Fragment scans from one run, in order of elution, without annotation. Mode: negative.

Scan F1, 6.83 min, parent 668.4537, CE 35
100.933|658
112.985|1000
115.920|237
154.055|156
158.975|939
180.194|185
260.736|164
373.166|219
462.203|166
578.916|180

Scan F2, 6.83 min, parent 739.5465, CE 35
193.185|273
221.153|335
236.104|496
287.277|270
293.174|294
380.679|292
381.309|311
435.942|307
551.589|309
689.557|1000

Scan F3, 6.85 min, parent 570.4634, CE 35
110.073|155
168.163|148
176.115|168
273.817|156
274.311|160
391.233|654
392.236|1000
400.423|182
431.819|176
524.331|690

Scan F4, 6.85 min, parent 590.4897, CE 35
134.922|310
152.125|341
178.837|357
272.182|391
377.082|327
509.293|371
590.492|1000

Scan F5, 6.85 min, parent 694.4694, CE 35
100.933|791
115.920|484
127.002|139
158.974|1000
188.103|159
301.693|130
648.528|176

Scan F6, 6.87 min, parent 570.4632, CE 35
109.945|314
125.881|357
146.959|349
199.168|363
217.065|367
299.113|361
330.954|386
353.715|365
480.294|973
526.337|1000

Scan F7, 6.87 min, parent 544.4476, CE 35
184.042|73
228.048|53
231.076|57
306.250|68
375.238|116
391.233|74
480.295|725
495.565|56
498.306|1000
531.018|72

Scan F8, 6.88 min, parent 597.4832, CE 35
87.108|751
92.126|753
109.946|749
152.197|822
159.008|787
526.553|1000
552.498|985
574.921|815

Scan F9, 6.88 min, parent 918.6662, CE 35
96.959|17
102.073|21
102.077|14
456.937|12
605.966|12
634.433|40
635.417|35
662.428|89
891.945|12
918.666|1000

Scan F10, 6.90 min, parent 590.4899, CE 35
211.917|393
236.802|323
261.882|344
394.358|320
590.490|1000

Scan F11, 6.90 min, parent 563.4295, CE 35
115.920|626
139.076|583
158.975|461
227.814|281
269.168|255
269.722|280
296.233|279
346.381|305
496.761|313
563.430|1000

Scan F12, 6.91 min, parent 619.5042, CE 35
131.853|673
135.162|761
155.941|781
411.028|661
482.294|882
489.748|744
573.345|1000

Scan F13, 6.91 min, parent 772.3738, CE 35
100.933|209
115.920|225
158.974|402
375.238|115
462.284|769
489.270|83
594.381|1000
699.313|79
726.477|696
726.583|88

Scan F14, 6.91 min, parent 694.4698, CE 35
100.933|939
115.920|435
158.974|1000
167.016|203
281.012|196
366.109|184
503.678|197
597.939|187
630.310|208
648.535|247

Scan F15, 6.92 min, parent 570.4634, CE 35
174.818|157
191.953|169
199.804|187
391.233|489
392.235|1000
426.428|172
439.906|186
445.171|180
446.968|143
524.331|356

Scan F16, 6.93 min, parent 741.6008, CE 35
183.947|334
212.028|302
241.216|866
247.894|345
255.230|443
292.151|320
577.253|411
617.211|343
676.488|1000
698.560|974

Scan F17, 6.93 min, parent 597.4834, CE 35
86.041|645
103.859|755
111.850|738
122.905|674
205.060|654
552.494|1000

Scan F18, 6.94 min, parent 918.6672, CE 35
137.986|34
212.929|36
288.763|41
423.251|56
439.204|55
460.425|50
472.579|43
634.435|63
662.430|87
918.666|1000

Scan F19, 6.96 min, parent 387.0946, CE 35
71.951|565
104.030|529
149.009|1000
155.053|568
165.039|671
171.008|555
195.186|531
251.733|616
258.890|581

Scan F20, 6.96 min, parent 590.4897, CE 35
97.129|206
103.047|247
288.224|203
336.030|191
367.918|189
590.489|1000

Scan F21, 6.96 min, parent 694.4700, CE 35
115.920|802
143.052|806
201.810|795
239.859|760
460.432|836
467.567|770
469.363|760
630.525|951
648.532|1000
657.876|849

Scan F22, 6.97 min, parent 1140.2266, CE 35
115.920|1000
141.940|546
158.975|984
206.256|626
219.261|798
259.007|689
340.209|713
614.153|720
660.324|745
675.466|792

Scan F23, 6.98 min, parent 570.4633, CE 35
87.936|192
103.002|215
236.188|191
255.057|191
291.291|190
391.233|428
392.235|1000
465.045|204
524.332|667
542.907|214

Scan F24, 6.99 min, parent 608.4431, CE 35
115.040|84
118.878|80
168.006|83
295.226|114
349.011|84
373.973|92
552.650|91
562.517|242
599.988|85
608.443|1000

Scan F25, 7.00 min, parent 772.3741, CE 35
100.933|313
115.920|201
158.974|350
175.805|82
462.284|787
480.295|97
592.030|90
594.381|1000
697.634|87
726.478|731

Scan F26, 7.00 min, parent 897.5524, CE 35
135.994|746
412.908|803
435.762|961
479.675|930
520.487|1000
605.462|845
736.312|954
779.513|828
797.851|946
829.820|925

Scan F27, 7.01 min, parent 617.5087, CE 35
93.046|90
159.893|69
198.061|80
375.237|87
440.153|86
463.287|132
480.295|247
481.298|1000
555.314|106
571.348|614

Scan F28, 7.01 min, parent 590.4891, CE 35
78.027|565
96.882|506
97.105|519
110.906|508
287.920|728
304.185|635
473.910|695
590.490|1000

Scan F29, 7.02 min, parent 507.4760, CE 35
128.137|97
147.106|108
148.140|99
155.955|97
156.154|105
227.201|226
246.108|95
255.232|279
330.012|102
507.476|1000

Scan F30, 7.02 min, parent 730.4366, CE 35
100.934|123
158.976|138
230.251|69
462.287|247
463.290|523
552.338|231
553.340|561
555.317|77
595.387|417
685.438|1000

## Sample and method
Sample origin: Homo sapiens
Instrument: Obitrap ID-X Tribrid
Study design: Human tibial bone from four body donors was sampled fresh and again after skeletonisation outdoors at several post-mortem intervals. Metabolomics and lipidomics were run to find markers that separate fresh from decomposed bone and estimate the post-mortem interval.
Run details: clinical group: deceased body donor; time: 219 days post-mortem; method: HILIC, negative ESI, metabolomics; material: tibial bone; decomposition stage: Skeletonised
Study: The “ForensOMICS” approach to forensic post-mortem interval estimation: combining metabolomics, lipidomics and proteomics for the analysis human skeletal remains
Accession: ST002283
